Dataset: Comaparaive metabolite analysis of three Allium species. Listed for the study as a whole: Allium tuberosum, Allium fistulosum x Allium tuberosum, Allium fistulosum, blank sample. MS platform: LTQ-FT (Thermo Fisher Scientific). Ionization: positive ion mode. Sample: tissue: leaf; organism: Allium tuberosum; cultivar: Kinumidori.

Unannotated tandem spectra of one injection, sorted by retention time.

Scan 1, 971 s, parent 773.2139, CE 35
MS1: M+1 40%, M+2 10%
strong (>30%): 611.061 449.120 287.115
medium (5-30%): 473.147 430.845 329.126
weak (<5%): 755.344 652.998 592.570 490.711 392.015 353.301 311.320 269.108

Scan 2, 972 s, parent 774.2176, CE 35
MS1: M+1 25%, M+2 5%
strong (>30%): 610.923 449.078 287.007
medium (5-30%): 612.073 450.158 431.113
weak (<5%): 764.756 761.511 758.492 755.163 707.362 329.146 299.270 288.121

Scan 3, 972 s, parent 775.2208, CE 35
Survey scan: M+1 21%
strong (>30%): 766.601 757.036 739.442 701.013 645.421 612.450 590.953
medium (5-30%): 730.893 694.180 567.084 503.318 450.055 288.346 287.156

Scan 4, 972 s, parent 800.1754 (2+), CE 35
strong (>30%): 1273.800 1149.979 826.072 449.088 287.083
medium (5-30%): 1151.105 827.046 781.914 773.541 772.426 637.431 611.097 447.227 288.152

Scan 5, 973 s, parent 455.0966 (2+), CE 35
strong (>30%): 439.896 438.917 437.248 436.582 432.192 425.085 408.509 383.039 373.879 321.122
medium (5-30%): 516.619 445.273 426.482 410.898

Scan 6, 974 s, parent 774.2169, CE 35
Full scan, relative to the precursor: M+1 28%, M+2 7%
strong (>30%): 756.077 753.703 742.039 612.004 450.207 378.989 287.194
medium (5-30%): 700.984 614.408 611.084 415.162 354.198 307.058 288.182

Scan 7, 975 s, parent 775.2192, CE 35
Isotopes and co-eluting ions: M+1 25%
strong (>30%): 742.759 719.094 701.986 700.319 613.019 493.145 451.141 450.486
medium (5-30%): 728.651 683.138 643.642 469.355 288.293 287.111

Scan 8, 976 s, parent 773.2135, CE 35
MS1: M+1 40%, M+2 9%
strong (>30%): 610.975 448.962 287.178
medium (5-30%): 729.983 599.232 592.869 329.298
weak (<5%): 756.643 708.789 640.657 628.545 575.353 508.267 395.213

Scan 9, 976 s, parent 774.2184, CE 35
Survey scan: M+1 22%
strong (>30%): 756.396 710.143 692.836 612.302 607.855 450.063 287.107
medium (5-30%): 762.703 741.292 738.097 643.302 548.144 449.003 288.022

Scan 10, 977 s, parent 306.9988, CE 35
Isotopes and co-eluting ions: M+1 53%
strong (>30%): 265.854
medium (5-30%): 289.102 261.135 130.134
weak (<5%): 298.721 297.898 291.016 278.972 275.695 263.038 262.017 260.181 249.080 244.023

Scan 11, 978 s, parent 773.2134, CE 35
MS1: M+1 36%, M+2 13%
strong (>30%): 611.062 449.140 287.178
medium (5-30%): 755.376 736.488 727.791 705.430 696.037 679.566 644.098 592.218 433.232 431.123 421.012

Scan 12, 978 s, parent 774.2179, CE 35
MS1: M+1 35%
strong (>30%): 756.183 730.707 729.643 652.662 612.233 610.884 594.586 449.209 287.067
medium (5-30%): 733.231 725.916 502.285 456.318 256.965

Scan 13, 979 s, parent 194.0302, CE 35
strong (>30%): 151.998
medium (5-30%): 176.903 105.009
weak (<5%): 176.083

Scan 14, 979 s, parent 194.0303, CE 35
strong (>30%): 151.951
medium (5-30%): 105.045

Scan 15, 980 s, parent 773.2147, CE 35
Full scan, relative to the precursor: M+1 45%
strong (>30%): 611.057 575.119 448.930 287.088
medium (5-30%): 733.526 729.124 714.829 681.203 667.907 641.363 579.311 491.566 478.050 298.253

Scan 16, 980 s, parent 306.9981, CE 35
strong (>30%): 265.912
medium (5-30%): 261.158
weak (<5%): 298.704 289.040 288.259 278.971 263.143 260.132 249.084 247.072 244.220 242.760 130.109

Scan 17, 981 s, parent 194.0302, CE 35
strong (>30%): 151.989
medium (5-30%): 176.810 105.081

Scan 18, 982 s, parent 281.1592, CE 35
strong (>30%): 265.003
medium (5-30%): 266.059 262.993 249.048
weak (<5%): 272.254 266.981 253.151 245.127 240.082 237.188 235.076 223.121 166.119 165.088

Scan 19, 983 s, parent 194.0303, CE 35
strong (>30%): 151.981
medium (5-30%): 177.003 105.109

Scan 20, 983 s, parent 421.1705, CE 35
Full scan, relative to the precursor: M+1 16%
strong (>30%): 259.142
medium (5-30%): 241.118 223.149

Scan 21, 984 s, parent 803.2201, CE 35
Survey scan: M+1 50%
strong (>30%): 737.610 736.663 729.563 728.534 680.442 672.827 640.970 479.167 317.215
medium (5-30%): 788.712 785.358 756.780 738.467 478.484

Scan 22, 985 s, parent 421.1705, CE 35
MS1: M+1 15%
strong (>30%): 259.100
medium (5-30%): 241.129 223.129

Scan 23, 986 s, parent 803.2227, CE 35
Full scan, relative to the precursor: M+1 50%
strong (>30%): 788.868 757.115 736.943 729.852 729.225 680.134 672.725 479.057
medium (5-30%): 781.806 780.799 715.514 680.863 673.421 671.764

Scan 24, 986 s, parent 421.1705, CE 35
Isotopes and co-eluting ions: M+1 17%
strong (>30%): 259.117
medium (5-30%): 241.169 223.187

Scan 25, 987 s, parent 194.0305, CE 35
strong (>30%): 151.955
medium (5-30%): 177.043 105.064
weak (<5%): 153.048

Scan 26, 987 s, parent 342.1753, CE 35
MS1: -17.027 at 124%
strong (>30%): 162.891
medium (5-30%): 296.042 274.101 268.128 117.139
weak (<5%): 326.016 300.940 297.269 260.983 238.025 194.119 180.060 176.997 166.096

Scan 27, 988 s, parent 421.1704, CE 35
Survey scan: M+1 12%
strong (>30%): 259.072
medium (5-30%): 241.110 223.121

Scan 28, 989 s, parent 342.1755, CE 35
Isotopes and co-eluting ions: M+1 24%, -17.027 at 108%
strong (>30%): 324.762 162.894
medium (5-30%): 323.859 296.014 274.132 268.061 180.069 117.159
weak (<5%): 326.004 301.024 238.124 236.063 222.035 166.112

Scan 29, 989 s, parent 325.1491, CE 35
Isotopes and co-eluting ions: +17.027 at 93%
strong (>30%): 269.137 268.146
medium (5-30%): 278.994
weak (<5%): 317.371 309.072 308.307 307.070 297.007 284.019 282.991 282.065 280.990 213.205 212.074

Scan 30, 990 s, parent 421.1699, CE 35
strong (>30%): 259.121
medium (5-30%): 241.172 223.155
weak (<5%): 409.037 403.133 374.945 314.171

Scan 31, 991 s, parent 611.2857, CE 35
strong (>30%): 578.216 449.241 448.252 398.253 397.249
medium (5-30%): 579.280 450.208 437.179 436.289 399.328 369.197 366.240 196.210 195.158

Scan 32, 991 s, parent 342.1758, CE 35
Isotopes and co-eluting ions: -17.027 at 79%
strong (>30%): 324.825 324.024 296.059 274.102 268.100 163.017
medium (5-30%): 333.187 326.086 301.006 250.027 238.007 180.037 166.206 117.081

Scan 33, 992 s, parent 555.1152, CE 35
strong (>30%): 425.096
medium (5-30%): 479.017 426.066
weak (<5%): 536.091 480.122 407.122 332.109 322.125

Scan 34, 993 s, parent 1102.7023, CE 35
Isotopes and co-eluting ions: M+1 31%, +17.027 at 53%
strong (>30%): 1084.438 666.234 665.223
medium (5-30%): 1044.354 971.576 892.401 648.282 647.297 608.313 607.195 487.361 486.415 485.307 339.162

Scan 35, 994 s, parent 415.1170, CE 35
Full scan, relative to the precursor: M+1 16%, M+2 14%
strong (>30%): 284.110 253.005 235.033
medium (5-30%): 294.033 247.071 122.057
weak (<5%): 397.065 396.351 379.128 276.048 247.978

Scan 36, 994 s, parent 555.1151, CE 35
strong (>30%): 425.057
medium (5-30%): 479.058 426.047 322.109
weak (<5%): 536.043 480.116 407.096 333.181 332.064 323.164

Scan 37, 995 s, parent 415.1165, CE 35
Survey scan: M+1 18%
strong (>30%): 284.102 253.098
medium (5-30%): 294.068 247.108 235.187 122.137
weak (<5%): 406.839 397.017 396.219 379.249 369.052 347.094 276.177

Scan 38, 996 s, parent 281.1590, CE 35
strong (>30%): 265.060 263.150
medium (5-30%): 266.069 245.207 166.191
weak (<5%): 273.236 267.081 263.898 252.854 249.977 249.068 239.013 237.079 165.146

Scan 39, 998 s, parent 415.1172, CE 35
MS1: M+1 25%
strong (>30%): 284.094 253.047 235.050
medium (5-30%): 396.991 396.149 294.153 247.112 122.087
weak (<5%): 406.763 379.003 370.214 300.159 276.257 231.141

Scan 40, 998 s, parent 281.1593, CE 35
strong (>30%): 265.005 263.110
medium (5-30%): 266.066 249.064 245.175
weak (<5%): 267.118 253.023 239.931 239.246 236.973 223.110 209.225 166.169 165.138

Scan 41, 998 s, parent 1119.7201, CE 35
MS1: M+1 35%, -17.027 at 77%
strong (>30%): 1102.656 1101.357 1026.774 1018.421
medium (5-30%): 935.244 910.642 807.043

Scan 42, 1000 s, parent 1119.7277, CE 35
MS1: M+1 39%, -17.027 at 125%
strong (>30%): 1083.067 996.949
medium (5-30%): 527.249 518.347

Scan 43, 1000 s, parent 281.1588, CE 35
strong (>30%): 265.006 263.121
medium (5-30%): 266.069 249.118 245.240 237.013
weak (<5%): 271.766 253.012 240.056 235.060 208.913 166.073 165.077 128.025

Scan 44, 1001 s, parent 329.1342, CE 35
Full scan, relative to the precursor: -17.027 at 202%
strong (>30%): 319.764 311.865 311.028 287.764 252.993
medium (5-30%): 306.731 300.896 286.116 285.090 283.971 283.096 250.933 199.085 175.086

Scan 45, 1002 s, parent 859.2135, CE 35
strong (>30%): 696.922 449.174 329.299 287.120
medium (5-30%): 841.173 840.116 836.586 821.260 772.197 728.982 714.488 630.336 457.268 301.354

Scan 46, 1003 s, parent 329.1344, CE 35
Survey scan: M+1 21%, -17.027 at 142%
strong (>30%): 311.709 311.060 287.798 253.021 250.977
medium (5-30%): 319.807 313.111 301.077 285.089 284.127 283.057 199.108 187.159 174.974

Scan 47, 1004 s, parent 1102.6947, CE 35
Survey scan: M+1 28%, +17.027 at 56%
strong (>30%): 666.325 665.313 648.388
medium (5-30%): 1084.585 1044.567 989.460 971.233 892.346 647.319 608.320 607.280 504.359 486.231 485.217

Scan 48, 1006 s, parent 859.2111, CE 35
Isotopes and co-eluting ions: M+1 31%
strong (>30%): 696.991 449.118 287.161
medium (5-30%): 534.951 517.395 329.313
weak (<5%): 847.922 841.315 825.645 822.204 804.902 719.717 593.298 283.176

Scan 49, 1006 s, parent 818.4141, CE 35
strong (>30%): 786.586 777.818 736.512 680.024
medium (5-30%): 808.381 801.491 800.809 778.463 744.089 722.611 687.688 665.861 642.348 472.283

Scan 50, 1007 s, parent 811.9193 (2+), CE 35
strong (>30%): 737.061 680.438
medium (5-30%): 1222.557 1166.521 1165.520 1164.482 1066.465 802.225 793.752 788.496 738.067 736.446 722.864 666.265

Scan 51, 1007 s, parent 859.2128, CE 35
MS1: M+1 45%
strong (>30%): 697.047 449.036 287.099
medium (5-30%): 534.936
weak (<5%): 841.410 771.531 725.663 611.072 517.181 430.965 329.137

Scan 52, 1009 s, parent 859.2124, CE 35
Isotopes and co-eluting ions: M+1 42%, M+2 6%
strong (>30%): 696.924 448.998 287.127
medium (5-30%): 534.985
weak (<5%): 678.948 611.010 517.285 431.078 329.156

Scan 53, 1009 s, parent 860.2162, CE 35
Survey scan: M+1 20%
strong (>30%): 698.120 696.947 287.041
medium (5-30%): 536.154 535.161 450.084 449.076 288.168
weak (<5%): 812.215 610.880 518.306 516.949 431.222 330.194

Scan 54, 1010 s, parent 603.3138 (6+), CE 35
strong (>30%): 675.170
medium (5-30%): 851.171 797.047 702.907 697.336 677.401 671.697 652.165 637.752 588.343 585.656 581.231 567.899 479.703

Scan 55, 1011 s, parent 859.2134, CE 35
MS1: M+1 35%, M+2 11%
strong (>30%): 697.080 449.053 287.135
medium (5-30%): 696.476 535.077 329.103
weak (<5%): 517.113 472.988 431.235

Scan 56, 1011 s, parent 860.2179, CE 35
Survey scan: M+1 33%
strong (>30%): 698.139 696.989 449.102 287.070
medium (5-30%): 536.043 535.019 450.094 329.148 288.047
weak (<5%): 850.603 845.472 789.274 679.252 431.202

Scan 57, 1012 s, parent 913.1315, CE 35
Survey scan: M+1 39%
strong (>30%): 465.020 345.000
medium (5-30%): 894.827 869.071 826.917 715.003 706.958 665.109 464.240 446.985 386.858 360.961 302.942 301.077

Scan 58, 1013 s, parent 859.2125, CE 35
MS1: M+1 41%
strong (>30%): 697.057 449.074 287.126
medium (5-30%): 535.019
weak (<5%): 840.495 806.121 762.820 611.090 517.251 431.018 329.171

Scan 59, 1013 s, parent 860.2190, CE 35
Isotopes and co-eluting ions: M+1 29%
strong (>30%): 698.084 696.999 448.985 288.128 287.142
medium (5-30%): 536.310 535.209 450.142
weak (<5%): 842.261 805.627 771.462 722.117 432.310 396.065

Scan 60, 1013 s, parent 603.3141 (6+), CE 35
strong (>30%): 675.202
medium (5-30%): 851.047 797.073 671.923 671.223 657.371 652.661 651.925 590.234 588.817 584.429 581.275 557.529 479.550

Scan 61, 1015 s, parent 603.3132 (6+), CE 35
strong (>30%): 675.080
medium (5-30%): 851.043 797.273 697.442 671.608 657.321 652.145 638.623 590.129 589.306 588.325 581.223 567.808
weak (<5%): 702.770

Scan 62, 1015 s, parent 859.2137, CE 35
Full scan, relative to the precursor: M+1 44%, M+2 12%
strong (>30%): 696.952 449.064 287.139
medium (5-30%): 534.992 329.093
weak (<5%): 841.597 840.853 840.178 826.839 785.126 784.297 739.005 517.389 499.481

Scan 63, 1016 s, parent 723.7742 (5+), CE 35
strong (>30%): 843.674 821.312 814.682 807.234 706.191 700.785 697.420
medium (5-30%): 882.352 857.624 796.788 792.312 702.999 702.231 675.156

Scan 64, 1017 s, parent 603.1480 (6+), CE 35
strong (>30%): 675.215
medium (5-30%): 851.112 796.849 671.501 657.463 652.143 637.815 588.664 585.662 584.469 581.497 568.029 557.622 532.223

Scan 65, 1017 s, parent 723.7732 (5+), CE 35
strong (>30%): 843.540 814.837 806.997 706.122 702.662 697.329
medium (5-30%): 882.490 857.498 839.197 821.230 796.993 792.572 701.033 675.011

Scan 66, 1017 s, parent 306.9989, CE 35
strong (>30%): 265.888 243.210
medium (5-30%): 215.162
weak (<5%): 289.069 262.090 261.050 173.992 134.019

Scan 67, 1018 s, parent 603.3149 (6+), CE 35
strong (>30%): 675.282
medium (5-30%): 851.113 797.224 697.696 671.570 657.310 652.112 637.710 590.513 589.855 588.603 585.711 581.235 567.837

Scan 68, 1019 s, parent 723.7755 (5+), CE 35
strong (>30%): 843.647 814.751 807.208 706.137 697.312
medium (5-30%): 857.533 839.319 825.680 821.370 816.879 796.847 702.582 700.835 675.248

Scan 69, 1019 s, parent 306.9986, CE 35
strong (>30%): 265.958 243.164
medium (5-30%): 262.092 215.115
weak (<5%): 289.133 282.736 261.013 174.060 134.102 130.122

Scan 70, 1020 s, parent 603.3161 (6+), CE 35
strong (>30%): 675.174
medium (5-30%): 851.229 697.291 671.615 657.201 653.419 652.168 638.763 637.738 589.829 588.510 581.049 578.531 567.742

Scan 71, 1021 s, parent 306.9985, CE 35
strong (>30%): 265.855 243.156
medium (5-30%): 215.143
weak (<5%): 298.716 298.016 289.049 282.955 262.211 261.167 174.088 130.091

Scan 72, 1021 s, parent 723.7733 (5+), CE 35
strong (>30%): 843.675 814.812 806.866 706.163 702.592 697.320
medium (5-30%): 853.182 825.557 821.220 807.526 797.320 796.658 700.719 675.201

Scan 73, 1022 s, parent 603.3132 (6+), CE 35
strong (>30%): 675.155
medium (5-30%): 851.165 671.565 657.055 653.917 652.037 638.840 637.957 590.659 589.901 588.420 583.523 581.220 479.482

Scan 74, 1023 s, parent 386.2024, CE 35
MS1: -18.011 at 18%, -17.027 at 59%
strong (>30%): 370.840 367.892 354.888 353.029 349.994 294.855 258.923 236.798
medium (5-30%): 368.847 338.943 337.905 277.082 162.997 145.095

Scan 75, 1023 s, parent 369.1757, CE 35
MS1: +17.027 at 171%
strong (>30%): 352.970 351.119 328.120 327.136 322.895
medium (5-30%): 354.008 348.135 331.758 325.060 308.876 285.000 269.309 202.888 202.066

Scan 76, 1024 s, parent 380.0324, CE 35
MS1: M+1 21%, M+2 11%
strong (>30%): 311.967
medium (5-30%): 311.173
weak (<5%): 309.942

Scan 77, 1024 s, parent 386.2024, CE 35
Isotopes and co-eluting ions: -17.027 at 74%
strong (>30%): 370.935 367.735 354.950 353.077 349.943 294.914
medium (5-30%): 369.908 368.771 338.975 338.013 258.998 236.868 162.982 145.027

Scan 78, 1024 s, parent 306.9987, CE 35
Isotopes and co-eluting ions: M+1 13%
strong (>30%): 265.900 243.246
medium (5-30%): 289.245 283.876 261.035 215.133 130.063
weak (<5%): 288.295 282.968 279.939 278.937 269.880 262.963 262.178

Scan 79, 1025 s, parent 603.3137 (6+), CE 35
strong (>30%): 675.181
medium (5-30%): 851.274 796.871 700.773 671.758 657.154 652.638 651.908 590.013 588.701 584.633 583.592 581.324 567.847

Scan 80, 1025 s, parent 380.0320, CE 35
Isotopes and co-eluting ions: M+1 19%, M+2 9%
strong (>30%): 311.943
weak (<5%): 310.036

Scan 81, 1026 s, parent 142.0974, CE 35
strong (>30%): 98.068
medium (5-30%): 114.048
weak (<5%): 132.913 124.016

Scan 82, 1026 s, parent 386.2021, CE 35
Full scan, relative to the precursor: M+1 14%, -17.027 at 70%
strong (>30%): 370.959 367.781 354.953 352.949 349.991 294.905
medium (5-30%): 370.053 368.720 351.937 338.953 338.016 258.885 236.767
weak (<5%): 354.019

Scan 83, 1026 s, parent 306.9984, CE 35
strong (>30%): 265.954
medium (5-30%): 243.103
weak (<5%): 298.703 292.246 289.135 288.103 283.826 283.121 279.042 275.706 261.065 260.160 215.103 129.992

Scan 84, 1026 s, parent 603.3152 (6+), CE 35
strong (>30%): 675.154
medium (5-30%): 851.753 850.895 797.015 702.820 697.662 671.867 657.267 652.340 590.041 588.673 584.354 581.421 567.835

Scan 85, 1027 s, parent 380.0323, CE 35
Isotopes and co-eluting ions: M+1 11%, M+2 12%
strong (>30%): 311.898
weak (<5%): 310.124

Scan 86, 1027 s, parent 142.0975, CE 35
strong (>30%): 97.988
medium (5-30%): 113.982
weak (<5%): 132.847 124.079

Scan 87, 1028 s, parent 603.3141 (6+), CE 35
strong (>30%): 675.164
medium (5-30%): 851.064 797.252 671.579 657.228 653.884 652.191 637.809 589.956 588.286 585.193 581.366 569.079 567.872

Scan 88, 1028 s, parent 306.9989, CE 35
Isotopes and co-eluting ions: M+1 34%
strong (>30%): 265.905
medium (5-30%): 289.188 261.124 130.141
weak (<5%): 290.219 288.149 283.322 279.949 278.973 277.112 271.305 233.173 218.112 214.998

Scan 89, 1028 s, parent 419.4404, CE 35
strong (>30%): 408.107 406.969 396.168
medium (5-30%): 410.902 403.848 401.217 391.971 381.868 373.996 373.185 368.250 364.749 288.311 283.700

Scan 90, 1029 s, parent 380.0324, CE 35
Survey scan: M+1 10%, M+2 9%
strong (>30%): 311.885
weak (<5%): 310.063

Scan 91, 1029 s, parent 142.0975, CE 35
strong (>30%): 97.944
medium (5-30%): 113.973
weak (<5%): 125.150
